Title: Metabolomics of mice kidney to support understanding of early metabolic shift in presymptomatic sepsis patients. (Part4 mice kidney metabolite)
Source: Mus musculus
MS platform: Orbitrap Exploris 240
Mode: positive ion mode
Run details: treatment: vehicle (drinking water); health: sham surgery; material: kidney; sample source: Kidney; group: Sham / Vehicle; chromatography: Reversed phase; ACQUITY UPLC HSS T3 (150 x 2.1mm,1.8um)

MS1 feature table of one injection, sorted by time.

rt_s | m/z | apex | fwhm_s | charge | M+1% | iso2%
365 | 700.066 | 2.3e5 | 3 | 3 | 125 | -
365 | 404.921 | 1.9e5 | 3 | 3 | 78 | -
366 | 280.129 | 1.7e6 | 3 | 1 | 15 | -
366 | 302.111 | 5.1e5 | 3 | - | - | -
366 | 511.250 | 4.5e5 | 3 | 2 | 54 | -
366 | 574.831 | 4.0e5 | 3 | 2 | 54 | -
366 | 584.304 | 2.8e5 | 3 | - | - | -
366 | 263.103 | 2.7e5 | 3 | - | - | -
366 | 656.392 | 2.6e5 | 3 | 2 | 78 | -
366 | 304.150 | 2.1e5 | 3 | - | - | -
366 | 157.083 | 2.0e5 | 6 | - | - | -
366 | 386.719 | 1.8e5 | 3 | 2 | 53 | -
366 | 800.442 | 1.5e5 | 3 | 3 | 96 | -
366 | 575.290 | 1.5e5 | 3 | - | - | -
366 | 361.209 | 1.5e5 | 5 | - | - | -
366 | 599.391 | 1.7e6 | 4 | 1 | 36 | 9
366 | 350.217 | 1.0e6 | 3 | 2 | 35 | -
366 | 463.751 | 3.8e5 | 3 | - | - | -
366 | 116.071 | 3.0e5 | 32 | - | - | -
366 | 349.697 | 2.9e5 | 3 | - | - | -
366 | 571.286 | 2.4e5 | 3 | - | - | -
367 | 586.339 | 1.5e6 | 3 | 2 | 68 | -
367 | 232.174 | 1.3e6 | 6 | 1 | 8 | -
367 | 294.145 | 1.3e6 | 3 | 1 | 15 | -
367 | 213.160 | 8.0e5 | 3 | - | - | -
367 | 354.200 | 6.1e5 | 3 | - | - | -
367 | 296.195 | 6.1e5 | 3 | - | - | -
367 | 391.228 | 4.6e5 | 3 | 3 | 67 | -
367 | 388.254 | 2.7e5 | 3 | - | - | -
367 | 158.118 | 2.7e5 | 5 | - | - | -
367 | 359.265 | 2.6e5 | 3 | - | - | -
367 | 314.207 | 2.2e5 | 3 | - | - | -
367 | 316.127 | 2.1e5 | 2 | - | - | -
367 | 277.118 | 1.8e5 | 3 | - | - | -
367 | 185.165 | 1.8e5 | 2 | - | - | -
368 | 502.290 | 1.1e6 | 3 | 2 | 52 | -
368 | 676.358 | 7.9e5 | 3 | 2 | 69 | -
368 | 223.108 | 5.3e5 | 3 | - | - | -
368 | 507.309 | 4.6e5 | 3 | 2 | 51 | -
368 | 135.102 | 3.4e5 | 7 | - | - | -
368 | 222.149 | 3.2e5 | 3 | - | - | -
368 | 113.096 | 2.8e5 | 5 | - | - | -
368 | 601.331 | 1.8e5 | 3 | 2 | 63 | -
368 | 235.111 | 1.3e6 | 3 | - | - | -
368 | 290.171 | 1.2e6 | 3 | - | - | -
368 | 348.177 | 9.1e5 | 3 | - | - | -
368 | 225.121 | 8.5e5 | 5 | 1 | 9 | -
368 | 393.221 | 7.0e5 | 3 | 2 | 35 | -
368 | 401.251 | 3.2e5 | 3 | - | - | -
368 | 313.186 | 2.9e5 | 3 | - | - | -
368 | 257.093 | 2.8e5 | 3 | - | - | -
368 | 254.094 | 2.7e5 | 3 | - | - | -
369 | 203.139 | 1.5e6 | 3 | - | - | -
369 | 640.839 | 1.4e6 | 3 | 2 | 66 | -
369 | 474.293 | 1.3e6 | 3 | 1 | 23 | -
369 | 556.831 | 1.1e6 | 3 | 2 | 51 | -
369 | 199.058 | 6.2e5 | 5 | - | - | -
369 | 314.181 | 5.5e5 | 3 | - | - | -
369 | 506.254 | 5.2e5 | 3 | 2 | 61 | -
369 | 297.154 | 4.7e5 | 3 | - | - | -
369 | 830.194 | 4.1e5 | 3 | - | - | -
369 | 132.102 | 4.0e5 | 4 | - | - | -
369 | 830.393 | 3.5e5 | 3 | - | - | -
369 | 600.857 | 3.1e5 | 3 | 2 | 66 | -
369 | 829.993 | 3.0e5 | 3 | - | - | -
369 | 276.134 | 2.7e5 | 4 | - | - | -
369 | 830.594 | 2.2e5 | 2 | - | - | -
369 | 751.755 | 2.2e5 | 3 | - | - | -
369 | 414.236 | 1.7e5 | 3 | - | - | -
369 | 829.790 | 1.6e5 | 3 | - | - | -
369 | 350.685 | 1.5e5 | 3 | - | - | -
370 | 227.079 | 1.3e6 | 3 | - | - | -
370 | 387.272 | 1.1e6 | 3 | - | - | -
370 | 295.165 | 1.1e6 | 3 | - | - | -
370 | 253.152 | 9.5e5 | 6 | 1 | 10 | -
370 | 146.060 | 8.1e5 | 3 | - | - | -
370 | 417.235 | 8.0e5 | 3 | 2 | 48 | -
370 | 622.332 | 5.2e5 | 3 | 3 | 91 | -
370 | 698.731 | 5.1e5 | 3 | 3 | 133 | -
370 | 262.119 | 3.8e5 | 5 | - | - | -
370 | 508.276 | 3.6e5 | 3 | - | - | -
370 | 305.022 | 3.5e5 | 3 | - | - | -
370 | 352.187 | 3.4e5 | 3 | - | - | -
370 | 602.333 | 3.3e5 | 3 | - | - | -
370 | 130.086 | 3.2e5 | 3 | - | - | -
370 | 461.334 | 2.6e5 | 3 | - | - | -
370 | 251.137 | 2.5e5 | 3 | - | - | -
370 | 72.081 | 2.4e5 | 4 | - | - | -
370 | 158.027 | 2.3e5 | 51 | - | - | -
370 | 283.129 | 2.2e5 | 3 | - | - | -
370 | 482.309 | 1.8e5 | 3 | - | - | -
370 | 282.170 | 1.5e5 | 3 | - | - | -
370 | 359.229 | 1.5e5 | 3 | - | - | -
370 | 368.229 | 1.1e6 | 3 | - | - | -
370 | 644.336 | 7.0e5 | 3 | - | - | -
370 | 671.351 | 5.8e5 | 3 | 1 | 36 | -
370 | 621.058 | 5.3e5 | 3 | - | - | -
370 | 415.214 | 3.4e5 | 3 | 2 | 77 | -
370 | 514.316 | 2.9e5 | 3 | - | - | -
370 | 585.588 | 2.9e5 | 3 | - | - | -
370 | 328.732 | 2.8e5 | 3 | - | - | -
370 | 373.245 | 2.8e5 | 5 | - | - | -
370 | 445.636 | 2.6e5 | 7 | 3 | 61 | -
370 | 575.768 | 2.6e5 | 3 | 2 | 73 | -
370 | 241.658 | 2.4e5 | 3 | - | - | -
370 | 744.110 | 1.9e5 | 3 | - | - | -
370 | 483.315 | 1.5e5 | 4 | - | - | -
370 | 179.128 | 1.5e5 | 3 | - | - | -
371 | 827.407 | 8.4e5 | 3 | 3 | 130 | -
371 | 336.179 | 7.7e5 | 3 | 2 | 32 | -
371 | 269.147 | 7.3e5 | 3 | - | - | -
371 | 620.807 | 5.3e5 | 3 | - | - | -
371 | 312.153 | 4.3e5 | 5 | 1 | 13 | -
371 | 415.748 | 3.4e5 | 3 | - | - | -
371 | 577.319 | 2.0e5 | 3 | - | - | -
371 | 134.081 | 1.6e5 | 6 | - | - | -
371 | 201.123 | 1.6e5 | 3 | - | - | -
371 | 114.066 | 1.5e5 | 126 | - | - | -
372 | 117.055 | 1.3e6 | 4 | - | - | -
372 | 259.105 | 1.0e6 | 5 | - | - | -
372 | 209.138 | 3.6e5 | 3 | - | - | -
372 | 192.069 | 3.5e5 | 3 | - | - | -
372 | 144.065 | 3.4e5 | 3 | - | - | -
372 | 632.003 | 3.1e5 | 3 | 3 | 114 | -
372 | 820.854 | 2.4e5 | 3 | - | - | -
372 | 497.232 | 2.3e5 | 3 | - | - | -
372 | 120.081 | 2.2e5 | 5 | - | - | -
372 | 786.781 | 2.0e5 | 3 | - | - | -
372 | 616.081 | 1.4e5 | 3 | - | - | -
372 | 166.086 | 1.7e6 | 3 | - | - | -
372 | 421.764 | 1.5e6 | 3 | 2 | 47 | -
372 | 473.761 | 1.3e6 | 3 | 2 | 45 | -
372 | 735.402 | 7.1e5 | 3 | 2 | 75 | -
372 | 401.203 | 4.9e5 | 3 | - | - | -
372 | 337.685 | 4.6e5 | 3 | - | - | -
372 | 249.123 | 3.6e5 | 3 | - | - | -
372 | 382.227 | 2.7e5 | 3 | 2 | 42 | -
372 | 326.169 | 2.5e5 | 3 | - | - | -
372 | 304.187 | 2.2e5 | 5 | - | - | -
372 | 647.344 | 2.2e5 | 3 | - | - | -
372 | 820.438 | 1.9e5 | 3 | - | - | -
372 | 305.090 | 1.9e5 | 2 | - | - | -
372 | 787.181 | 1.7e5 | 3 | - | - | -
372 | 590.862 | 1.5e5 | 3 | - | - | -
373 | 772.866 | 6.9e5 | 3 | 2 | 93 | -
373 | 472.241 | 5.6e5 | 3 | 1 | 29 | -
373 | 243.134 | 5.5e5 | 3 | - | - | -
373 | 265.122 | 4.9e5 | 2 | - | - | -
373 | 359.241 | 4.4e5 | 3 | - | - | -
373 | 371.229 | 3.9e5 | 3 | - | - | -
373 | 490.604 | 3.7e5 | 3 | 3 | 68 | -
373 | 261.145 | 3.2e5 | 3 | - | - | -
373 | 704.822 | 2.7e5 | 3 | - | - | -
373 | 171.115 | 2.6e5 | 5 | - | - | -
373 | 583.641 | 2.2e5 | 3 | - | - | -
373 | 720.792 | 2.2e5 | 3 | - | - | -
373 | 168.099 | 1.9e5 | 3 | - | - | -
374 | 233.150 | 1.2e6 | 3 | - | - | -
374 | 515.580 | 7.2e5 | 3 | 3 | 91 | -
374 | 135.102 | 4.7e5 | 3 | - | - | -
374 | 541.773 | 4.4e5 | 3 | - | - | -
374 | 621.766 | 4.1e5 | 3 | 2 | 70 | -
374 | 73.065 | 2.7e5 | 3 | - | - | -
374 | 374.238 | 2.7e5 | 4 | - | - | -
374 | 357.729 | 2.4e5 | 2 | - | - | -
374 | 175.126 | 1.9e5 | 3 | - | - | -
374 | 534.625 | 1.8e5 | 3 | 3 | 91 | -
374 | 432.281 | 1.7e5 | 3 | - | - | -
374 | 357.212 | 1.5e5 | 4 | - | - | -
374 | 509.794 | 1.1e6 | 3 | 2 | 68 | -
374 | 549.986 | 7.6e5 | 3 | 3 | 77 | -
374 | 411.222 | 7.0e5 | 3 | - | - | -
374 | 389.239 | 6.6e5 | 3 | 1 | 17 | 30
374 | 415.261 | 6.0e5 | 3 | 2 | 51 | -
374 | 520.785 | 3.0e5 | 3 | 2 | 41 | -
374 | 843.142 | 2.7e5 | 3 | 3 | 119 | -
374 | 633.108 | 2.5e5 | 3 | - | - | -
374 | 632.858 | 2.5e5 | 3 | - | - | -
374 | 618.856 | 2.4e5 | 3 | 2 | 59 | -
374 | 360.201 | 2.2e5 | 3 | - | - | -
374 | 632.608 | 1.9e5 | 3 | - | - | -
374 | 338.172 | 1.6e5 | 3 | - | - | -
374 | 439.211 | 1.6e5 | 4 | - | - | -
375 | 263.142 | 1.2e6 | 3 | - | - | -
375 | 147.076 | 7.0e5 | 3 | - | - | -
375 | 658.176 | 4.7e5 | 4 | - | - | -
375 | 607.865 | 4.7e5 | 3 | 2 | 55 | -
375 | 288.156 | 4.6e5 | 3 | - | - | -
375 | 657.976 | 4.5e5 | 3 | - | - | -
375 | 451.267 | 4.2e5 | 3 | - | - | -
375 | 310.137 | 4.1e5 | 3 | - | - | -
375 | 657.776 | 3.4e5 | 3 | - | - | -
375 | 324.156 | 3.1e5 | 3 | - | - | -
375 | 309.174 | 3.0e5 | 3 | - | - | -
375 | 284.081 | 2.8e5 | 3 | - | - | -
375 | 658.377 | 2.5e5 | 3 | - | - | -
375 | 387.297 | 2.4e5 | 3 | - | - | -
375 | 617.341 | 2.4e5 | 3 | - | - | -
375 | 346.138 | 2.2e5 | 3 | - | - | -
375 | 500.356 | 2.1e5 | 2 | - | - | -
376 | 277.118 | 1.1e6 | 3 | - | - | -
376 | 295.129 | 1.0e6 | 3 | - | - | -
376 | 314.208 | 4.0e5 | 3 | - | - | -
376 | 410.200 | 3.9e5 | 3 | 3 | 62 | -
376 | 614.797 | 3.9e5 | 3 | 2 | 58 | -
376 | 185.128 | 3.7e5 | 3 | - | - | -
376 | 822.219 | 2.9e5 | 3 | 2 | 81 | -
376 | 591.798 | 2.2e5 | 3 | - | - | -
376 | 654.376 | 2.0e5 | 3 | - | - | -
376 | 738.094 | 1.8e5 | 3 | 3 | 72 | -
376 | 255.111 | 1.7e5 | 4 | - | - | -
376 | 296.158 | 6.6e5 | 3 | - | - | -
376 | 274.176 | 5.8e5 | 3 | - | - | -
376 | 363.243 | 4.1e5 | 3 | 2 | 49 | -
376 | 422.222 | 3.5e5 | 3 | - | - | -
376 | 681.353 | 3.3e5 | 3 | 2 | 82 | -
376 | 454.571 | 2.6e5 | 3 | 3 | 103 | -
376 | 346.690 | 2.3e5 | 3 | - | - | -
376 | 366.166 | 2.0e5 | 3 | - | - | -
376 | 787.432 | 1.9e5 | 3 | - | - | -
376 | 254.094 | 1.6e5 | 5 | - | - | -
377 | 520.252 | 7.1e5 | 3 | 3 | 89 | -
377 | 209.138 | 3.9e5 | 3 | - | - | -
377 | 779.874 | 3.2e5 | 3 | 2 | 73 | -
377 | 318.185 | 2.7e5 | 3 | - | - | -
378 | 281.113 | 8.2e5 | 3 | - | - | -
378 | 553.276 | 5.2e5 | 3 | 3 | 78 | -
378 | 264.144 | 2.1e5 | 5 | - | - | -
378 | 829.411 | 1.7e5 | 3 | - | - | -
378 | 293.150 | 1.2e6 | 3 | 1 | 19 | -
378 | 750.374 | 8.4e5 | 3 | 2 | 78 | -
378 | 275.160 | 5.9e5 | 3 | - | - | -
378 | 690.589 | 5.3e5 | 3 | - | - | -
378 | 606.323 | 5.2e5 | 3 | 2 | 53 | -
378 | 225.123 | 4.4e5 | 3 | - | - | -
378 | 690.789 | 4.4e5 | 3 | - | - | -
378 | 690.990 | 3.6e5 | 3 | - | - | -
378 | 527.355 | 2.9e5 | 3 | - | - | -
378 | 683.366 | 2.7e5 | 3 | 2 | 66 | -
378 | 315.132 | 2.5e5 | 2 | - | - | -
378 | 348.138 | 2.1e5 | 3 | - | - | -
378 | 690.389 | 1.8e5 | 3 | - | - | -
379 | 780.942 | 1.2e6 | 3 | 2 | 88 | -
379 | 743.456 | 9.8e5 | 3 | 3 | 115 | -
379 | 490.910 | 8.3e5 | 3 | 3 | 76 | -
379 | 302.208 | 8.3e5 | 3 | - | - | -
379 | 358.207 | 6.4e5 | 3 | - | - | -
379 | 735.862 | 4.9e5 | 3 | 2 | 84 | -
379 | 528.291 | 4.6e5 | 3 | 3 | 77 | -
379 | 863.235 | 3.8e5 | 3 | - | - | -
379 | 294.861 | 3.8e5 | 3 | 3 | 72 | -
379 | 371.193 | 3.5e5 | 3 | - | - | -
379 | 558.094 | 3.5e5 | 3 | - | - | -
379 | 227.175 | 3.3e5 | 5 | - | - | -
379 | 862.984 | 3.3e5 | 3 | 2 | 52 | -
379 | 390.975 | 3.3e5 | 3 | - | - | -
379 | 509.299 | 3.0e5 | 3 | - | - | -
379 | 482.274 | 3.0e5 | 3 | - | - | -
379 | 538.937 | 2.4e5 | 3 | - | - | -
379 | 557.844 | 2.4e5 | 2 | 2 | 66 | -
379 | 676.904 | 2.3e5 | 4 | 2 | 82 | -
379 | 495.756 | 1.8e5 | 3 | - | - | -
379 | 330.212 | 1.8e5 | 4 | - | - | -
379 | 648.682 | 1.8e5 | 3 | 3 | 101 | -
379 | 539.637 | 1.5e5 | 3 | - | - | -
380 | 483.316 | 1.4e6 | 3 | - | - | -
380 | 239.137 | 1.2e6 | 3 | - | - | -
380 | 72.081 | 1.2e6 | 3 | - | - | -
380 | 267.134 | 1.1e6 | 3 | - | - | -
380 | 467.562 | 9.9e5 | 3 | 3 | 72 | -
380 | 308.161 | 8.0e5 | 3 | - | - | -
380 | 700.839 | 4.9e5 | 3 | - | - | -
380 | 330.142 | 4.4e5 | 3 | - | - | -
380 | 132.102 | 4.2e5 | 3 | - | - | -
380 | 509.278 | 4.1e5 | 3 | - | - | -
380 | 331.095 | 3.6e5 | 3 | - | - | -
380 | 269.126 | 3.5e5 | 3 | - | - | -
380 | 213.160 | 3.5e5 | 3 | - | - | -
380 | 435.701 | 3.5e5 | 3 | - | - | -
380 | 300.192 | 3.4e5 | 4 | - | - | -
380 | 289.116 | 3.3e5 | 3 | - | - | -
380 | 185.165 | 2.5e5 | 3 | - | - | -
380 | 832.439 | 2.4e5 | 3 | 3 | 111 | -
380 | 409.208 | 2.4e5 | 3 | - | - | -
380 | 169.086 | 2.4e5 | 5 | - | - | -
380 | 616.297 | 2.1e5 | 4 | - | - | -
380 | 771.422 | 1.6e5 | 3 | - | - | -
380 | 460.313 | 7.0e5 | 3 | - | - | -
380 | 381.729 | 5.6e5 | 3 | 2 | 48 | -
380 | 295.165 | 5.1e5 | 3 | - | - | -
380 | 402.200 | 4.7e5 | 3 | - | - | -
380 | 379.712 | 3.5e5 | 3 | - | - | -
380 | 183.102 | 3.4e5 | 6 | - | - | -
380 | 199.144 | 3.2e5 | 3 | - | - | -
380 | 659.612 | 2.8e5 | 6 | - | - | -
380 | 898.431 | 2.4e5 | 3 | - | - | -
380 | 343.187 | 2.2e5 | 3 | - | - | -
380 | 593.343 | 1.8e5 | 3 | - | - | -
380 | 602.356 | 1.7e5 | 3 | - | - | -
380 | 516.294 | 1.6e5 | 4 | - | - | -
381 | 259.105 | 9.5e5 | 3 | - | - | -
381 | 278.186 | 4.9e5 | 3 | - | - | -
381 | 576.925 | 4.8e5 | 3 | 3 | 111 | -
381 | 557.947 | 3.7e5 | 3 | 3 | 132 | -
381 | 387.272 | 3.0e5 | 2 | - | - | -
381 | 659.358 | 2.8e5 | 3 | 2 | 56 | -
381 | 694.904 | 2.3e5 | 3 | 2 | 89 | -
381 | 898.832 | 2.1e5 | 3 | - | - | -
381 | 654.854 | 2.0e5 | 2 | - | - | -
381 | 899.031 | 1.7e5 | 3 | - | - | -
381 | 487.775 | 1.5e5 | 5 | - | - | -
382 | 546.267 | 1.2e6 | 3 | 2 | 63 | -
382 | 467.734 | 9.4e5 | 3 | 2 | 50 | -
382 | 450.749 | 5.6e5 | 2 | - | - | -
382 | 460.240 | 4.5e5 | 2 | - | - | -
382 | 292.129 | 3.3e5 | 3 | - | - | -
382 | 726.895 | 3.2e5 | 3 | 2 | 74 | -
382 | 418.265 | 2.9e5 | 3 | - | - | -
382 | 620.830 | 2.7e5 | 3 | 2 | 70 | -
382 | 480.769 | 2.5e5 | 2 | - | - | -
382 | 172.133 | 2.3e5 | 4 | - | - | -
382 | 458.309 | 2.2e5 | 3 | - | - | -
382 | 681.374 | 1.9e5 | 3 | - | - | -
382 | 563.851 | 1.5e6 | 3 | 2 | 59 | -
382 | 327.201 | 1.4e6 | 3 | 1 | 17 | -
382 | 627.835 | 1.0e6 | 3 | 2 | 57 | -
382 | 485.280 | 8.2e5 | 3 | 2 | 49 | -
382 | 821.444 | 6.7e5 | 3 | 2 | 94 | -
382 | 503.325 | 6.6e5 | 3 | 1 | 33 | 37
382 | 522.291 | 5.8e5 | 3 | 3 | 89 | -
382 | 547.965 | 5.3e5 | 3 | 3 | 97 | -
382 | 590.334 | 5.3e5 | 3 | 3 | 90 | -
382 | 418.891 | 5.0e5 | 3 | 3 | 69 | -
382 | 299.700 | 4.4e5 | 3 | - | - | -
382 | 598.393 | 3.9e5 | 3 | - | - | -
382 | 627.591 | 3.9e5 | 3 | 2 | 42 | -
382 | 364.701 | 3.6e5 | 3 | - | - | -
382 | 252.166 | 3.3e5 | 3 | - | - | -
382 | 561.957 | 2.8e5 | 3 | 3 | 112 | -
382 | 855.217 | 2.3e5 | 3 | - | - | -
382 | 530.302 | 2.1e5 | 3 | - | - | -
382 | 855.418 | 1.8e5 | 3 | - | - | -
383 | 265.155 | 1.5e6 | 3 | 1 | 17 | -
383 | 534.788 | 1.3e6 | 3 | 2 | 58 | -
383 | 570.859 | 8.5e5 | 3 | 2 | 55 | -
383 | 565.306 | 7.1e5 | 3 | 3 | 109 | -
383 | 507.267 | 6.7e5 | 3 | 2 | 44 | -
383 | 691.352 | 5.7e5 | 3 | 1 | 28 | -
383 | 486.244 | 5.2e5 | 3 | 2 | 49 | -
383 | 261.127 | 4.6e5 | 3 | - | - | -
383 | 623.304 | 3.5e5 | 3 | - | - | -
383 | 380.908 | 3.5e5 | 3 | - | - | -
383 | 373.244 | 3.3e5 | 3 | - | - | -
383 | 780.062 | 3.1e5 | 3 | 3 | 74 | -
383 | 376.236 | 2.8e5 | 3 | - | - | -
383 | 319.140 | 2.4e5 | 3 | - | - | -
383 | 595.005 | 2.4e5 | 2 | - | - | -
383 | 395.226 | 2.3e5 | 4 | 2 | 52 | -
383 | 416.228 | 2.0e5 | 3 | 1 | 35 | -
383 | 102.091 | 1.9e5 | 12 | - | - | -
384 | 475.988 | 1.5e6 | 3 | 2 | 53 | -
384 | 272.186 | 1.3e6 | 3 | 1 | 16 | -
384 | 476.239 | 1.2e6 | 3 | - | - | -
384 | 253.164 | 5.2e5 | 3 | - | - | -
384 | 641.642 | 5.1e5 | 2 | 3 | 102 | -
384 | 950.969 | 5.0e5 | 2 | 2 | 77 | -
384 | 513.825 | 4.5e5 | 3 | - | - | -
384 | 652.622 | 3.8e5 | 3 | - | - | -
384 | 333.156 | 3.7e5 | 3 | - | - | -
384 | 505.256 | 3.2e5 | 3 | 3 | 83 | -
384 | 537.256 | 2.7e5 | 3 | 3 | 53 | -
384 | 476.741 | 2.7e5 | 3 | - | - | -
384 | 366.202 | 2.0e5 | 4 | - | - | -
384 | 329.150 | 1.7e5 | 3 | - | - | -
384 | 295.129 | 3.5e5 | 2 | - | - | -
384 | 687.835 | 2.6e5 | 3 | - | - | -
384 | 318.202 | 2.4e5 | 3 | - | - | -
384 | 419.775 | 2.3e5 | 3 | - | - | -
384 | 737.380 | 1.9e5 | 3 | - | - | -
384 | 332.218 | 1.5e5 | 5 | - | - | -
384 | 720.890 | 1.5e5 | 3 | - | - | -
385 | 202.084 | 1.0e6 | 3 | - | - | -
385 | 163.075 | 7.9e5 | 3 | - | - | -
385 | 121.065 | 3.0e5 | 3 | - | - | -
385 | 610.635 | 2.9e5 | 3 | - | - | -
385 | 675.025 | 2.4e5 | 3 | 3 | 147 | -
386 | 263.142 | 1.6e6 | 3 | - | - | -
386 | 497.741 | 1.5e6 | 3 | 2 | 46 | -
386 | 512.270 | 1.2e6 | 3 | - | - | -
386 | 490.287 | 1.2e6 | 3 | - | - | -
386 | 302.208 | 9.9e5 | 4 | 1 | 16 | -
386 | 324.189 | 5.5e5 | 4 | - | - | -
386 | 306.145 | 4.8e5 | 3 | - | - | -
386 | 429.258 | 3.7e5 | 3 | - | - | -
386 | 613.318 | 3.3e5 | 3 | - | - | -
386 | 600.325 | 3.1e5 | 3 | 2 | 80 | -
386 | 672.720 | 3.0e5 | 3 | 3 | 65 | -
386 | 591.335 | 2.9e5 | 3 | - | - | -
386 | 213.160 | 2.7e5 | 5 | - | - | -
386 | 660.834 | 2.6e5 | 3 | - | - | -
